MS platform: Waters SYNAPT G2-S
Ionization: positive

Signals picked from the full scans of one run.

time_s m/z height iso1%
684 560.245 6.7e2 -
684 767.404 5.6e2 -
684 980.276 5.2e2 -
684 467.237 4.8e2 -
684 139.124 4.7e2 -
685 515.215 7.6e2 -
685 643.273 8.5e2 -
685 338.163 8.4e2 -
685 502.198 5.5e2 -
685 155.090 5.2e2 -
685 612.179 5.1e2 -
685 616.258 4.6e2 -
686 907.256 8.0e2 -
686 772.349 5.5e2 -
686 128.070 4.6e2 -
686 444.182 9.3e2 -
686 599.237 4.6e2 -
687 537.265 8.0e2 -
688 491.216 5.1e2 -
688 349.328 8.7e2 -
688 352.214 7.5e2 -
689 324.144 6.3e2 -
689 268.300 5.8e2 -
689 378.161 5.4e2 -
689 752.233 5.8e2 -
689 391.171 4.6e2 -
689 512.412 4.6e2 -
690 439.220 7.7e2 -
691 617.048 8.7e2 -
691 230.247 4.8e2 -
691 485.208 4.7e2 -
691 539.344 5.5e2 -
691 491.213 5.2e2 -
691 635.307 4.6e2 -
692 467.234 8.0e2 -
692 611.182 5.8e2 -
692 494.233 5.3e2 -
692 981.270 4.7e2 73
693 338.161 7.0e2 -
693 537.270 6.5e2 -
